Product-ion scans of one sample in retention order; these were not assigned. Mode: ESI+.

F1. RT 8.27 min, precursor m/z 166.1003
[83.062, 5%];[124.088, 100%];[148.058, 8%];[148.088, 12%];[166.097, 75%]

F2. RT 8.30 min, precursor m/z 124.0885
[83.058, 1%];[84.042, 1%];[84.058, 1%];[107.064, 3%];[115.966, 1%];
[124.087, 100%]

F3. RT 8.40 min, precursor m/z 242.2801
[113.101, 4%];[127.147, 4%];[162.070, 3%];[162.099, 4%];[184.887, 10%];
[210.878, 3%];[226.998, 3%];[242.283, 100%]

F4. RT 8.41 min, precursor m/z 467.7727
[133.091, 45%];[226.144, 45%];[252.883, 61%];[264.273, 100%];[282.824, 52%];
[300.996, 54%];[321.016, 64%];[351.744, 51%];[358.218, 55%];[383.023, 58%]

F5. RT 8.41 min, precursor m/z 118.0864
[76.933, 6%];[118.087, 100%]

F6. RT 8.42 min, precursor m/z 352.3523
[90.973, 8%];[113.136, 10%];[149.134, 10%];[152.095, 7%];[186.001, 7%];
[283.006, 8%];[291.994, 7%];[324.381, 7%];[332.301, 8%];[352.355, 100%]

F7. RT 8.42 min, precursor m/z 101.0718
[97.009, 8%];[101.071, 100%]

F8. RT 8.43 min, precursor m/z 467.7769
[90.980, 57%];[132.991, 73%];[142.065, 59%];[222.036, 54%];[236.990, 55%];
[239.164, 70%];[250.238, 55%];[386.748, 82%];[459.779, 100%];[464.289, 54%]

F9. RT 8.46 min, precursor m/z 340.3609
[80.947, 18%];[88.075, 8%];[136.124, 11%];[197.043, 8%];[208.174, 7%];
[240.235, 7%];[282.299, 8%];[292.955, 8%];[338.357, 8%];[340.358, 100%]

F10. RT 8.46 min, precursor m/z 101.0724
[100.054, 6%];[100.116, 8%];[101.071, 100%]

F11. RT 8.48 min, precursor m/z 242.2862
[85.099, 19%];[90.975, 6%];[115.963, 9%];[182.895, 8%];[184.890, 15%];
[225.110, 8%];[242.284, 100%]

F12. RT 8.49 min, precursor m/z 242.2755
[107.964, 56%];[142.937, 49%];[143.956, 44%];[184.888, 37%];[211.089, 100%];
[214.073, 74%];[219.878, 42%]

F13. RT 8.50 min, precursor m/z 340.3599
[85.099, 5%];[88.073, 7%];[122.108, 4%];[179.110, 4%];[321.335, 4%];
[324.129, 4%];[338.109, 20%];[338.314, 5%];[338.341, 8%];[340.358, 100%]

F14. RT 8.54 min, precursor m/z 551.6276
[168.863, 6%];[184.884, 9%];[264.263, 5%];[282.278, 14%];[298.349, 46%];
[322.213, 6%];[384.761, 11%];[424.727, 6%];[494.315, 5%];[551.635, 100%]

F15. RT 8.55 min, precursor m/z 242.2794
[85.104, 90%];[96.922, 32%];[143.070, 32%];[152.106, 45%];[184.862, 32%];
[184.893, 100%];[186.114, 32%];[197.105, 48%];[225.934, 63%]

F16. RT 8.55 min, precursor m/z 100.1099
[83.085, 53%];[97.011, 100%]

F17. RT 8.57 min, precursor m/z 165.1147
[78.946, 7%];[84.045, 6%];[121.072, 7%];[124.086, 100%];[125.085, 15%];
[150.053, 7%]

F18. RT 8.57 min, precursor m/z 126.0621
[84.046, 73%];[85.037, 85%];[98.060, 100%];[109.078, 79%];[110.064, 85%];
[118.965, 55%]

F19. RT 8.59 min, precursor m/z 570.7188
[109.105, 17%];[184.887, 26%];[197.060, 14%];[206.875, 13%];[244.166, 45%];
[300.286, 15%];[301.298, 28%];[549.498, 14%];[568.566, 72%];[570.725, 100%]

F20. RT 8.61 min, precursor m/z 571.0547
[175.134, 10%];[184.891, 10%];[244.171, 10%];[282.278, 14%];[285.241, 15%];
[300.286, 16%];[340.316, 12%];[389.245, 11%];[568.565, 28%];[571.049, 100%]

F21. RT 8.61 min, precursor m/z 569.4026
[186.124, 100%];[215.147, 72%];[232.101, 42%];[273.698, 40%];[291.226, 39%];
[301.285, 40%];[310.314, 61%];[352.805, 63%];[566.564, 50%];[567.619, 45%]

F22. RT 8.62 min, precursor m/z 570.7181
[117.091, 6%];[166.091, 6%];[186.123, 17%];[215.144, 7%];[282.282, 9%];
[287.202, 5%];[301.286, 7%];[556.189, 6%];[568.568, 11%];[570.719, 100%]

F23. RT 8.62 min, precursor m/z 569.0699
[184.887, 100%];[233.174, 76%];[244.164, 98%];[310.312, 71%];[311.293, 57%];
[352.801, 65%];[389.243, 75%];[439.267, 61%];[524.397, 59%];[566.635, 78%]

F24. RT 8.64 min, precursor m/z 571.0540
[117.089, 5%];[186.124, 4%];[190.899, 6%];[273.179, 6%];[282.284, 3%];
[300.282, 3%];[553.434, 3%];[563.063, 3%];[568.562, 12%];[571.053, 100%]

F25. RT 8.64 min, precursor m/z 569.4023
[140.976, 79%];[184.892, 100%];[189.022, 73%];[264.271, 73%];[279.109, 73%];
[287.118, 75%];[346.787, 73%];[351.226, 83%];[564.397, 86%];[569.399, 98%]

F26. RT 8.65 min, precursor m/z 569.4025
[184.887, 44%];[215.150, 100%];[226.877, 67%];[244.162, 56%];[247.830, 61%];
[273.063, 41%];[282.275, 38%];[286.856, 41%];[300.301, 39%];[558.268, 46%]

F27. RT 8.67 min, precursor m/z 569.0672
[117.092, 36%];[157.096, 40%];[226.955, 38%];[264.269, 36%];[282.286, 100%];
[300.288, 42%];[310.310, 55%];[353.769, 41%];[504.442, 54%];[566.531, 36%]

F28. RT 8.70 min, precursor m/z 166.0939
[83.062, 5%];[84.048, 5%];[124.086, 37%];[125.063, 6%];[125.085, 13%];
[148.090, 7%];[149.080, 3%];[166.097, 100%]

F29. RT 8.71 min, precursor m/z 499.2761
[90.976, 15%];[99.042, 10%];[257.209, 15%];[284.815, 15%];[294.954, 15%];
[337.188, 15%];[475.402, 9%];[496.332, 16%];[497.264, 17%];[499.276, 100%]

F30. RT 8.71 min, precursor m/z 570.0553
[117.092, 34%];[184.888, 50%];[282.278, 100%];[284.291, 51%];[297.283, 38%];
[299.353, 33%];[301.232, 39%];[311.292, 38%];[371.155, 44%];[568.375, 55%]

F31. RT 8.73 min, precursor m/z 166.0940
[84.045, 10%];[107.065, 4%];[120.080, 4%];[123.088, 5%];[124.088, 92%];
[125.086, 16%];[126.068, 8%];[127.058, 4%];[148.082, 12%];[166.098, 100%]

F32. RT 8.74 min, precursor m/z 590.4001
[264.270, 11%];[299.146, 9%];[310.308, 13%];[539.383, 8%];[576.560, 12%];
[587.428, 9%];[587.548, 100%];[588.390, 9%];[588.558, 38%];[590.392, 34%]

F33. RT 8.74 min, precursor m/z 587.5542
[184.887, 9%];[211.125, 11%];[299.136, 9%];[343.167, 10%];[352.803, 11%];
[558.018, 11%];[585.478, 22%];[585.901, 9%];[586.037, 20%];[587.552, 100%]

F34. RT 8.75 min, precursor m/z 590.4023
[80.948, 9%];[186.128, 8%];[264.268, 15%];[284.816, 10%];[310.313, 12%];
[576.566, 22%];[587.550, 100%];[588.504, 16%];[588.552, 49%];[590.400, 72%]

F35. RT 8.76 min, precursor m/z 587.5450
[132.991, 7%];[175.128, 10%];[184.893, 16%];[218.921, 9%];[248.865, 8%];
[249.858, 10%];[318.899, 8%];[447.375, 10%];[465.236, 10%];[587.551, 100%]

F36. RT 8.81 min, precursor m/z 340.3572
[80.948, 4%];[100.064, 4%];[122.083, 4%];[128.923, 5%];[162.909, 10%];
[196.176, 8%];[198.964, 4%];[338.101, 11%];[338.345, 7%];[340.357, 100%]

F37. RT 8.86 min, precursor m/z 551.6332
[81.033, 4%];[109.103, 3%];[298.315, 4%];[298.347, 31%];[299.353, 8%];
[384.755, 3%];[527.325, 3%];[532.109, 4%];[549.435, 4%];[551.637, 100%]

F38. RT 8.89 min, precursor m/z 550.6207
[124.978, 1%];[217.914, 2%];[226.160, 1%];[259.001, 2%];[282.289, 1%];
[298.350, 11%];[457.792, 1%];[547.376, 3%];[548.370, 1%];[550.628, 100%]

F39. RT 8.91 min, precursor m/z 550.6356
[81.031, 1%];[184.889, 2%];[211.098, 1%];[298.347, 12%];[299.349, 3%];
[309.255, 1%];[391.004, 1%];[521.458, 1%];[548.227, 1%];[550.628, 100%]

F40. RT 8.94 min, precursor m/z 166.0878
[84.046, 3%];[107.061, 3%];[123.098, 3%];[124.086, 100%];[125.072, 9%];
[125.107, 3%];[126.087, 4%];[137.961, 4%];[148.088, 3%];[149.928, 4%]

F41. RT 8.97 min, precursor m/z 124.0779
[83.060, 100%];[84.044, 25%];[107.062, 49%];[115.964, 50%];[116.974, 36%]

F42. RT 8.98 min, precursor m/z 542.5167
[200.968, 38%];[252.270, 38%];[256.270, 47%];[266.283, 38%];[270.273, 62%];
[506.508, 39%];[524.501, 100%];[525.509, 56%];[526.521, 42%];[540.529, 100%]

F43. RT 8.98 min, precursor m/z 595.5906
[224.236, 13%];[236.237, 98%];[237.240, 16%];[252.270, 15%];[254.247, 30%];
[264.268, 85%];[282.283, 18%];[558.560, 20%];[576.570, 100%];[577.575, 60%]

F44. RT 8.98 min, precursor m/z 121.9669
[114.069, 15%];[121.965, 100%]

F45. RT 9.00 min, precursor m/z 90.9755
[88.004, 100%];[88.508, 20%]

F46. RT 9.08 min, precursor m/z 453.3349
[90.978, 11%];[155.014, 8%];[161.137, 9%];[187.039, 91%];[205.047, 9%];
[284.811, 11%];[345.784, 8%];[436.427, 8%];[451.301, 8%];[453.333, 100%]

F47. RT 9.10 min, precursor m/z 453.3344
[90.981, 10%];[111.080, 6%];[138.125, 9%];[184.133, 8%];[184.887, 8%];
[187.034, 21%];[216.925, 7%];[284.815, 7%];[436.416, 25%];[453.333, 100%]

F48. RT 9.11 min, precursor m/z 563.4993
[90.976, 29%];[281.295, 26%];[282.280, 100%];[283.275, 24%];[299.305, 24%];
[310.310, 78%];[311.318, 20%];[561.317, 43%];[561.356, 23%];[561.484, 70%]

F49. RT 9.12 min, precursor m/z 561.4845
[90.975, 16%];[158.965, 19%];[226.952, 23%];[282.281, 43%];[284.816, 15%];
[288.098, 12%];[310.312, 36%];[559.384, 46%];[559.516, 46%];[561.483, 100%]

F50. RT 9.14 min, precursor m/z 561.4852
[226.951, 24%];[281.298, 10%];[282.276, 32%];[284.814, 11%];[294.282, 11%];
[309.329, 11%];[310.309, 38%];[559.378, 74%];[559.517, 65%];[561.480, 100%]

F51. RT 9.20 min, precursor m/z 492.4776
[220.919, 13%];[236.236, 27%];[237.238, 29%];[252.270, 14%];[264.268, 100%];
[266.275, 15%];[282.282, 15%];[462.471, 17%];[490.311, 18%];[492.472, 73%]

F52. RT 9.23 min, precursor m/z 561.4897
[90.977, 4%];[158.965, 9%];[226.952, 14%];[282.277, 9%];[309.328, 4%];
[310.309, 11%];[334.281, 4%];[559.381, 15%];[559.520, 23%];[561.484, 100%]

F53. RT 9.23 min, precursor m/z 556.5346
[266.282, 16%];[270.277, 15%];[284.293, 46%];[311.290, 28%];[520.517, 28%];
[537.518, 15%];[538.526, 52%];[539.528, 30%];[554.514, 15%];[556.531, 100%]

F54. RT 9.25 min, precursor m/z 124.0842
[83.063, 3%];[84.046, 1%];[124.087, 100%]

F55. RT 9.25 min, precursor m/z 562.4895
[90.975, 24%];[158.962, 15%];[226.950, 27%];[282.276, 35%];[283.278, 14%];
[310.315, 38%];[559.374, 29%];[559.520, 80%];[560.384, 26%];[562.487, 100%]

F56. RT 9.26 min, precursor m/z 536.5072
[236.236, 14%];[247.240, 11%];[262.254, 100%];[263.256, 13%];[280.264, 13%];
[282.282, 23%];[311.298, 15%];[500.487, 12%];[518.494, 34%];[519.490, 14%]

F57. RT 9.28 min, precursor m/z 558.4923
[125.136, 41%];[284.292, 61%];[311.293, 38%];[333.275, 28%];[342.769, 26%];
[520.516, 37%];[538.522, 97%];[539.526, 35%];[556.538, 100%];[558.488, 51%]

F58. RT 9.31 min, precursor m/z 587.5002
[80.948, 11%];[90.979, 8%];[113.129, 8%];[157.126, 8%];[190.904, 9%];
[333.277, 10%];[448.413, 9%];[585.445, 17%];[585.492, 47%];[587.498, 100%]

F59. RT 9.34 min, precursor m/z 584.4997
[80.947, 10%];[242.847, 16%];[265.251, 20%];[283.265, 17%];[305.246, 11%];
[311.303, 18%];[333.276, 11%];[582.375, 35%];[582.876, 11%];[584.508, 100%]

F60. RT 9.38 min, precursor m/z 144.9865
[104.044, 4%];[117.979, 2%];[121.966, 100%];[123.964, 7%];[131.961, 14%]

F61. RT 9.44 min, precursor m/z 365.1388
[90.977, 13%];[91.981, 6%];[149.022, 6%];[159.059, 7%];[163.951, 6%];
[226.952, 24%];[244.023, 6%];[307.145, 6%];[363.171, 10%];[365.134, 100%]

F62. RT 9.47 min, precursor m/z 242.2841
[90.978, 11%];[121.099, 5%];[159.057, 7%];[161.968, 9%];[172.102, 5%];
[195.973, 8%];[198.081, 7%];[223.100, 8%];[242.283, 100%]

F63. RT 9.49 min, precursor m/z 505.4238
[223.146, 8%];[305.239, 8%];[317.887, 8%];[354.229, 5%];[457.278, 5%];
[459.277, 6%];[503.256, 20%];[503.289, 29%];[505.420, 100%]

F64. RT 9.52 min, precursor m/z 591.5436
[135.117, 9%];[247.244, 8%];[265.252, 22%];[311.254, 6%];[311.293, 100%];
[312.302, 16%];[588.498, 6%];[588.551, 15%];[589.420, 7%];[589.515, 6%]

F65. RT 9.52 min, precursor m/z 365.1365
[90.976, 16%];[121.087, 6%];[158.971, 11%];[164.990, 7%];[184.885, 9%];
[223.150, 6%];[226.951, 7%];[363.182, 12%];[363.257, 7%];[365.140, 100%]

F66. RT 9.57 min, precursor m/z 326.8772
[90.976, 100%];[91.981, 8%];[158.962, 37%];[160.969, 5%];[191.029, 5%];
[217.888, 6%];[230.895, 5%];[237.103, 8%];[262.893, 5%];[308.312, 5%]

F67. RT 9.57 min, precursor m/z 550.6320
[90.976, 2%];[216.919, 2%];[251.123, 1%];[278.131, 1%];[298.348, 11%];
[299.345, 2%];[414.972, 1%];[481.823, 2%];[548.510, 1%];[550.629, 100%]

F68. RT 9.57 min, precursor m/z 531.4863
[90.976, 8%];[158.963, 10%];[226.953, 34%];[227.954, 4%];[295.894, 3%];
[302.750, 3%];[331.949, 3%];[406.017, 3%];[529.367, 5%];[531.487, 100%]

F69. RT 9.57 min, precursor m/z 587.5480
[129.989, 5%];[258.893, 5%];[353.800, 5%];[420.242, 5%];[420.948, 5%];
[421.901, 6%];[443.343, 5%];[474.312, 5%];[584.063, 5%];[587.548, 100%]

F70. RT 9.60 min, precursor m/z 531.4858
[90.979, 2%];[158.965, 4%];[184.897, 1%];[226.949, 15%];[252.887, 1%];
[386.973, 1%];[529.347, 1%];[529.419, 2%];[529.450, 2%];[531.486, 100%]

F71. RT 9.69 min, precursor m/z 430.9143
[90.976, 38%];[90.993, 10%];[137.142, 13%];[158.963, 22%];[165.089, 9%];
[203.056, 12%];[226.952, 100%];[429.282, 27%];[429.321, 29%];[429.381, 18%]

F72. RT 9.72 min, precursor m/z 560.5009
[90.977, 88%];[111.085, 59%];[158.969, 95%];[226.955, 100%];[254.980, 47%];
[263.234, 47%];[326.895, 56%];[333.330, 50%];[355.804, 50%];[557.360, 59%]

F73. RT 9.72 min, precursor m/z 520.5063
[80.947, 37%];[90.977, 30%];[216.918, 40%];[218.916, 23%];[252.270, 27%];
[264.249, 27%];[264.270, 38%];[282.278, 26%];[517.351, 29%];[520.508, 100%]

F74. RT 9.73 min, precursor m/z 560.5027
[90.975, 9%];[158.965, 5%];[190.012, 3%];[226.953, 11%];[263.240, 6%];
[323.037, 3%];[425.214, 3%];[433.140, 4%];[558.434, 3%];[560.501, 100%]

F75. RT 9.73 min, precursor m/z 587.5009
[96.923, 7%];[298.304, 10%];[331.263, 9%];[337.090, 6%];[518.453, 7%];
[548.980, 6%];[554.370, 8%];[584.473, 21%];[584.554, 9%];[587.499, 100%]

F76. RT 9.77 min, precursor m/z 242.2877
[80.052, 5%];[85.100, 12%];[99.120, 3%];[115.962, 3%];[214.123, 3%];
[223.014, 3%];[242.285, 100%]

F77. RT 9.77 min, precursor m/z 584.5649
[284.294, 37%];[298.303, 34%];[331.270, 34%];[332.238, 32%];[548.544, 55%];
[566.551, 41%];[568.566, 73%];[582.376, 100%];[582.872, 66%];[582.919, 44%]

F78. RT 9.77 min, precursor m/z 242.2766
[85.101, 18%];[107.969, 100%];[133.969, 24%];[152.965, 24%];[159.062, 25%];
[173.070, 20%];[175.954, 29%];[187.123, 23%];[215.118, 24%];[220.972, 23%]

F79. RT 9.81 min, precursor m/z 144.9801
[121.966, 100%];[123.963, 3%];[131.962, 12%];[144.981, 28%]

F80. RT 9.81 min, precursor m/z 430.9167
[80.953, 5%];[87.048, 6%];[90.976, 26%];[148.006, 6%];[226.952, 100%];
[319.052, 5%];[362.940, 7%];[428.375, 6%];[429.283, 10%];[429.311, 15%]

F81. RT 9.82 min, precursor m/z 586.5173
[109.102, 14%];[119.091, 13%];[216.923, 16%];[223.953, 11%];[269.216, 13%];
[305.249, 20%];[352.906, 11%];[389.902, 13%];[566.557, 22%];[586.522, 100%]

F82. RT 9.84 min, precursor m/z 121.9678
[80.047, 12%];[121.966, 100%]

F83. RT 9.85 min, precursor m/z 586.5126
[305.242, 9%];[352.894, 9%];[518.976, 10%];[566.559, 11%];[582.865, 8%];
[583.897, 9%];[584.089, 8%];[584.398, 11%];[584.556, 21%];[586.516, 100%]

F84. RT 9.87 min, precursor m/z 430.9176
[90.977, 54%];[135.003, 12%];[158.963, 35%];[213.000, 10%];[226.952, 100%];
[261.108, 8%];[414.311, 8%];[429.272, 10%];[429.315, 14%];[429.369, 17%]

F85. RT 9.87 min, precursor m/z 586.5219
[184.891, 11%];[216.922, 12%];[226.944, 21%];[352.900, 10%];[420.884, 14%];
[521.007, 10%];[566.553, 19%];[583.375, 29%];[584.570, 20%];[586.520, 100%]

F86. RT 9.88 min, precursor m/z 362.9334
[90.977, 56%];[158.964, 64%];[201.109, 7%];[226.950, 100%];[227.955, 9%];
[307.168, 9%];[322.986, 10%];[361.143, 11%];[361.251, 12%];[361.277, 10%]

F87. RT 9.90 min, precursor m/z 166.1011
[82.026, 3%];[83.061, 4%];[84.045, 9%];[93.064, 4%];[109.002, 3%];
[124.086, 77%];[125.082, 16%];[132.075, 4%];[148.081, 4%];[166.098, 100%]

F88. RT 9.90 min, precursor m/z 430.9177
[90.978, 36%];[158.965, 34%];[165.090, 16%];[226.920, 15%];[226.953, 100%];
[262.117, 8%];[295.897, 11%];[429.281, 9%];[429.331, 15%];[429.374, 11%]

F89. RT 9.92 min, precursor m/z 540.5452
[158.964, 52%];[191.016, 68%];[226.946, 44%];[256.255, 36%];[264.269, 47%];
[282.278, 64%];[283.278, 65%];[284.293, 100%];[522.531, 81%];[537.528, 61%]

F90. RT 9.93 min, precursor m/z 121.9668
[109.517, 11%];[121.965, 100%]

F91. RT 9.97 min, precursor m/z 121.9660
[120.786, 5%];[121.967, 100%];[122.095, 21%]

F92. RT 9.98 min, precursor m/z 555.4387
[216.923, 7%];[273.180, 27%];[327.231, 18%];[551.632, 12%];[552.638, 33%];
[553.344, 8%];[553.373, 13%];[553.633, 16%];[553.850, 26%];[555.437, 100%]

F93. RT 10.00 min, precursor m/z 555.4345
[87.044, 4%];[273.176, 11%];[274.181, 7%];[327.227, 33%];[551.632, 6%];
[552.639, 18%];[553.225, 4%];[553.341, 11%];[553.633, 4%];[555.437, 100%]

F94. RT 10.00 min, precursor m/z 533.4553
[90.977, 15%];[158.966, 20%];[162.998, 7%];[204.998, 8%];[226.953, 46%];
[299.284, 7%];[328.877, 8%];[531.385, 58%];[531.486, 8%];[533.450, 100%]

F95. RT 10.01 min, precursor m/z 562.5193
[90.977, 17%];[226.946, 28%];[282.277, 16%];[310.309, 12%];[559.385, 35%];
[559.522, 79%];[560.390, 29%];[560.526, 36%];[560.864, 11%];[562.514, 100%]

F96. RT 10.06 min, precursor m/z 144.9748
[85.039, 2%];[121.966, 100%];[123.965, 3%];[131.961, 10%]

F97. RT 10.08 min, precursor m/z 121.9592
[121.966, 100%];[122.074, 15%];[122.098, 44%]

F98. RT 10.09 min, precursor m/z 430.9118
[90.977, 19%];[158.964, 40%];[165.091, 13%];[219.072, 7%];[226.952, 100%];
[247.175, 10%];[295.895, 7%];[428.233, 8%];[428.295, 6%];[429.276, 17%]

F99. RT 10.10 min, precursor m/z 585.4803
[80.947, 4%];[195.972, 5%];[400.282, 5%];[450.147, 4%];[582.364, 27%];
[582.438, 4%];[582.872, 14%];[583.548, 5%];[583.889, 4%];[585.488, 100%]

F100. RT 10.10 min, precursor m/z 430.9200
[90.976, 59%];[135.003, 8%];[158.964, 47%];[165.087, 9%];[190.021, 7%];
[226.952, 100%];[428.224, 7%];[428.309, 16%];[429.298, 26%];[429.386, 12%]

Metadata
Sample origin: Homo sapiens
Instrument: impact
Preparation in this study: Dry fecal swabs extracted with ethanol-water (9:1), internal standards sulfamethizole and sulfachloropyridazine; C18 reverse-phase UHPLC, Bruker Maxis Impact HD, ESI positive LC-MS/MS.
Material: feces
Method: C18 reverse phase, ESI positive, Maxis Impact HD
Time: day 12
Clinical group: healthy
Extract: ethanol-water (9:1)
Title: Malawi Legume Study
